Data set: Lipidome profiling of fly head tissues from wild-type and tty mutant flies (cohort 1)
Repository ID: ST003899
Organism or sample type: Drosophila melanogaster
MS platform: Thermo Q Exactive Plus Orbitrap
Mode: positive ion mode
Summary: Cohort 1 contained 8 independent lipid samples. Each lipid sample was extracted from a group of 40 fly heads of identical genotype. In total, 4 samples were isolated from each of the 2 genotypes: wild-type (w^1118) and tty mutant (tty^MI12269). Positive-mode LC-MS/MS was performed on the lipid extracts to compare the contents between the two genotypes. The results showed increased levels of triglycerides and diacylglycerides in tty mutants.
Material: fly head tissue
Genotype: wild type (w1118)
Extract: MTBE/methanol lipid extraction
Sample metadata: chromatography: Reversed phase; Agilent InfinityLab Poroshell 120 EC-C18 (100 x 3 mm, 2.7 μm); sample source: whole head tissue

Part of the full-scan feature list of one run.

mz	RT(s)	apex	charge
551.495	805	1.0e5	-
860.694	805	2.0e5	-
846.678	805	1.9e5	-
762.529	805	1.6e5	-
766.539	805	1.5e5	-
796.527	805	1.3e5	-
370.201	805	9.9e4	-
481.425	806	2.1e5	-
677.550	806	2.1e5	-
600.490	806	1.6e5	-
679.510	806	2.8e5	-
714.588	807	4.4e5	-
533.884	807	1.4e5	-
536.504	807	2.8e5	-
555.518	807	2.1e5	-
783.069	807	1.8e5	-
890.656	808	3.1e5	1
756.623	808	2.4e5	-
759.238	808	2.0e5	-
808.572	808	1.6e5	-
546.524	808	1.1e5	-
568.530	808	1.0e5	-
803.626	808	5.0e5	-
576.494	808	3.1e5	-
715.592	808	2.1e5	-
549.466	808	2.0e5	-
550.476	808	1.5e5	-
715.920	808	1.3e5	-
702.534	809	3.1e5	-
368.389	809	1.1e5	-
807.570	810	5.3e5	-
804.630	810	2.7e5	-
717.133	810	1.7e5	-
709.525	810	1.6e5	-
785.285	810	1.6e5	-
575.491	810	4.3e5	-
708.577	810	2.8e5	-
537.507	810	1.6e5	-
576.481	811	2.7e5	-
816.623	811	2.2e5	-
707.571	811	1.8e5	-
724.528	811	1.7e5	-
711.567	811	1.6e5	-
626.535	811	8.4e4	-
669.532	811	3.5e5	1
329.005	811	1.5e5	-
575.469	811	1.4e5	-
650.512	811	1.2e5	-
754.478	811	1.2e5	-
794.568	811	9.3e4	-
542.478	812	4.3e5	1
714.563	812	1.5e5	-
726.587	812	5.4e5	1
472.509	812	1.9e5	-
715.909	812	1.1e5	-
582.473	813	5.4e5	1
554.515	813	5.4e5	-
518.493	813	4.8e5	1
702.564	813	2.6e5	-
718.573	813	2.6e5	1
332.149	813	9.6e4	-
601.500	814	2.7e5	-
770.613	815	4.5e5	-
706.528	815	4.2e5	-
810.601	815	4.0e5	1
677.560	815	1.8e5	-
538.163	815	1.2e5	-
671.548	816	2.1e5	-
602.497	816	1.8e5	-
432.885	816	8.7e4	-
676.528	817	4.8e5	-
556.530	817	2.5e5	-
463.346	817	1.1e5	-
548.525	817	1.7e5	-
577.487	817	1.0e5	-
786.528	818	3.2e5	-
790.678	818	2.3e5	-
575.477	818	2.0e5	-
599.478	818	1.4e5	-
672.550	818	1.2e5	-
743.175	818	1.1e5	-
482.457	818	4.4e5	-
829.643	818	4.3e5	1
602.507	818	3.2e5	-
601.504	818	2.7e5	-
862.709	818	1.7e5	-
710.593	818	1.5e5	-
759.918	818	1.4e5	-
677.531	819	2.6e5	-
566.550	819	1.2e5	-
818.590	819	2.9e5	1
405.409	819	1.4e5	-
603.503	819	1.3e5	-
777.668	819	1.1e5	-
549.527	819	1.1e5	-
844.662	820	3.5e5	-
861.705	820	2.2e5	-
702.508	820	1.4e5	-
581.562	820	1.4e5	-
741.895	820	1.3e5	-
752.521	820	1.1e5	-
746.614	820	3.7e5	1
768.554	820	2.9e5	-
727.547	820	2.7e5	-
581.497	820	1.8e5	-
423.420	820	8.3e4	-
798.600	821	5.1e5	1
538.347	821	3.4e5	-
766.526	821	2.4e5	-
535.434	821	2.3e5	-
576.485	821	1.4e5	-
601.494	821	4.9e5	-
714.543	821	4.5e5	1
465.430	821	2.2e5	-
409.404	821	1.2e5	-
557.534	821	1.1e5	-
538.162	821	9.4e4	-
443.273	822	5.5e5	1
545.461	822	4.4e5	-
325.195	822	2.5e5	-
370.201	822	1.8e5	-
580.494	822	4.3e5	-
577.493	822	2.9e5	-
521.512	822	2.6e5	-
459.424	822	2.3e5	-
483.460	822	2.0e5	-
601.506	823	2.9e5	-
337.346	823	1.7e5	-
613.181	823	4.2e5	1
563.523	823	1.4e5	-
805.643	824	5.0e5	-
769.557	824	2.1e5	-
629.002	824	8.3e4	-
332.149	825	1.2e5	-
539.467	825	3.7e5	1
562.519	825	2.4e5	-
463.346	825	1.1e5	-
717.931	825	1.1e5	-
606.509	826	3.6e5	-
603.518	826	3.2e5	-
568.494	826	3.0e5	-
806.646	826	2.5e5	-
550.556	826	1.9e5	-
558.510	826	1.3e5	-
539.351	826	1.2e5	-
584.525	826	1.1e5	-
761.257	826	1.0e5	-
520.509	826	5.1e5	-
550.540	826	1.1e5	-
577.506	827	4.0e5	-
579.526	827	2.2e5	-
561.449	827	1.6e5	-
719.153	827	1.2e5	-
537.166	827	9.7e4	-
550.218	827	3.9e5	1
694.585	827	2.3e5	-
756.494	827	1.1e5	-
704.550	828	5.0e5	-
603.499	828	1.6e5	-
771.609	828	4.7e5	-
578.507	828	4.4e5	-
604.523	828	2.0e5	-
594.945	828	8.7e4	-
787.304	828	7.9e4	-
603.509	829	2.9e5	-
472.436	829	9.9e4	-
540.535	830	3.8e5	1
821.665	830	1.8e5	-
571.476	830	1.5e5	-
313.274	830	2.3e5	-
847.681	830	1.7e5	-
733.586	830	1.3e5	-
700.572	830	1.1e5	-
814.622	830	1.1e5	-
570.473	831	3.6e5	-
578.499	831	1.9e5	-
743.904	831	1.0e5	-
720.589	832	2.9e5	1
782.510	832	1.5e5	-
745.199	832	1.5e5	-
887.721	832	1.3e5	-
564.535	832	1.6e5	-
717.582	832	1.3e5	-
831.659	833	5.6e5	-
633.529	833	2.0e5	-
604.512	833	1.7e5	-
548.476	833	1.4e5	-
533.885	833	1.3e5	-
594.944	833	7.8e4	-
604.538	834	5.1e5	-
830.683	834	4.4e5	-
816.667	834	3.0e5	-
416.446	834	1.6e5	-
596.489	834	1.3e5	-
566.486	834	8.9e4	-
588.543	834	4.0e5	-
732.571	834	3.7e5	-
788.544	834	2.5e5	-
632.525	834	2.4e5	-
772.629	834	2.3e5	-
768.541	834	2.2e5	-
587.527	834	2.2e5	-
534.525	834	7.2e4	-
603.520	835	4.4e5	1
846.678	835	5.0e5	-
832.662	835	2.7e5	-
587.509	835	2.2e5	-
752.546	835	1.9e5	-
662.532	835	1.5e5	-
746.203	835	8.9e4	-
403.233	835	6.4e4	-
547.472	836	2.5e5	-
538.539	836	2.4e5	-
552.535	836	2.2e5	1
603.504	836	2.1e5	-
705.590	836	1.7e5	-
817.643	836	1.6e5	-
843.658	836	9.2e4	-
717.563	836	3.1e5	-
588.516	836	2.0e5	-
802.598	836	2.0e5	-
550.629	836	1.5e5	-
605.541	837	1.7e5	-
308.279	837	1.2e5	-
621.974	837	8.7e4	-
582.546	837	2.6e5	-
577.492	837	2.4e5	1
364.233	837	1.2e5	-
729.183	837	1.1e5	-
448.350	837	9.2e4	-
393.409	837	8.8e4	-
571.513	838	3.7e5	1
529.462	838	1.5e5	-
492.405	838	1.3e5	-
803.602	838	1.1e5	-
601.519	838	1.1e5	-
633.529	839	1.3e5	-
368.264	839	1.2e5	-
563.516	839	1.0e5	-
781.555	839	8.4e4	-
742.620	839	1.5e5	-
608.468	839	1.5e5	-
791.663	839	1.1e5	-
679.546	840	2.5e5	-
604.510	840	1.9e5	-
726.543	840	4.9e5	-
747.607	840	4.5e5	1
830.635	840	1.5e5	-
736.609	840	1.4e5	-
576.556	840	1.2e5	-
774.645	840	1.1e5	-
817.670	840	9.9e4	-
727.932	840	8.8e4	-
535.472	840	8.7e4	-
554.478	840	8.6e4	-
506.421	840	7.2e4	-
810.599	841	3.7e5	-
588.526	841	1.8e5	-
563.540	841	1.7e5	-
736.543	841	1.4e5	-
307.248	841	9.5e4	-
583.549	841	9.1e4	-
698.594	841	7.6e4	-
337.346	841	6.6e4	-
739.572	841	3.1e5	-
766.613	841	1.4e5	-
584.562	842	1.4e5	1
577.575	842	1.2e5	-
478.390	842	1.0e5	-
351.362	842	6.9e4	-
729.192	842	6.7e4	-
709.516	842	1.4e5	-
805.680	842	1.0e5	-
587.511	843	1.8e5	-
604.512	843	1.4e5	-
755.578	843	1.4e5	-
606.525	843	8.0e4	-
486.355	843	7.8e4	-
577.552	843	7.1e4	-
629.016	843	6.1e4	-
587.521	844	2.4e5	-
496.509	844	1.3e5	-
589.520	844	1.3e5	-
605.526	844	1.1e5	-
566.912	844	8.5e4	-
609.593	844	2.3e5	-
589.533	844	2.1e5	-
605.534	844	2.0e5	-
750.581	844	1.8e5	-
740.575	844	1.5e5	-
721.508	844	1.1e5	-
700.572	844	1.1e5	-
818.712	844	8.1e4	-
514.556	845	2.8e5	1
576.572	845	2.1e5	-
329.005	845	1.8e5	-
590.549	845	1.0e5	-
811.602	845	2.0e5	-
541.483	845	1.2e5	-
579.516	845	8.6e4	-
528.535	845	7.6e4	-
708.512	846	2.6e5	-
743.577	846	2.4e5	-
327.008	846	1.7e5	-
605.516	846	1.5e5	-
500.540	846	1.4e5	-
610.597	846	1.1e5	-
603.510	846	9.1e4	-
766.581	846	3.7e5	-
750.578	846	1.3e5	-
560.540	846	1.1e5	-
482.493	846	8.9e4	-
596.525	847	4.3e5	1
605.551	847	3.9e5	1
847.691	847	3.0e5	-
523.472	847	2.6e5	1
692.559	847	2.0e5	-
775.631	847	1.5e5	-
590.529	847	1.5e5	-
668.675	847	1.5e5	-
363.228	847	1.4e5	-
731.203	847	1.3e5	1
768.532	847	1.2e5	-
729.952	847	9.0e4	-
590.538	847	2.5e5	-
574.495	847	1.3e5	-
591.563	847	8.8e4	-
818.683	848	4.0e5	-
769.555	848	4.0e5	-
721.613	848	3.3e5	-
735.590	848	1.2e5	-
704.524	848	1.4e5	-
650.006	849	7.1e4	-
604.539	849	6.6e4	-
573.492	849	4.6e5	-
833.702	849	1.9e5	-
848.693	849	1.7e5	-
590.549	849	1.4e5	-
606.537	849	1.3e5	-
588.533	849	1.2e5	-
560.516	849	1.1e5	-
834.678	849	9.6e4	-
653.656	850	1.7e5	-
465.467	850	1.2e5	-
729.943	850	8.9e4	-
591.540	850	7.8e4	-
356.280	850	9.9e4	-
327.253	850	8.9e4	-
693.563	850	7.9e4	-
483.441	850	6.5e4	-
734.587	851	4.9e5	-
802.632	851	4.9e5	-
589.539	851	2.2e5	-
667.672	851	2.1e5	-
833.674	851	1.7e5	-
804.637	851	1.3e5	-
609.471	851	8.4e4	-
306.264	851	8.4e4	-
510.525	851	8.3e4	-
655.608	851	6.4e4	-
399.347	851	7.7e4	-
682.488	852	7.0e4	-
579.535	852	6.3e4	-
407.425	852	6.2e4	-
803.635	852	2.7e5	-
902.721	853	1.6e5	1
314.277	853	1.5e5	-
573.529	853	1.4e5	-
429.258	853	1.4e5	-
378.324	853	1.2e5	-
591.441	853	1.0e5	-
591.563	853	1.0e5	-
521.457	853	7.3e4	-
815.664	853	6.9e4	-
353.175	853	5.7e4	-
604.521	853	5.3e4	-
567.499	853	4.0e5	1
743.606	853	1.4e5	-
421.441	853	1.2e5	-
654.603	853	1.2e5	-
440.483	853	1.2e5	-
726.544	853	1.2e5	-
592.567	853	1.2e5	-
716.580	853	1.1e5	-
817.642	853	1.1e5	-
569.560	853	7.1e4	-
576.555	853	7.0e4	-
301.141	853	6.7e4	-
544.458	853	5.6e4	-
591.535	853	5.1e4	-
547.336	854	3.8e5	1
803.664	854	5.7e4	-
589.481	854	3.8e5	1
749.624	854	3.5e5	-
719.578	854	2.7e5	-
788.545	854	1.8e5	-
622.541	854	1.7e5	1
775.593	854	1.5e5	-
340.293	854	9.9e4	-
408.420	854	5.9e4	-
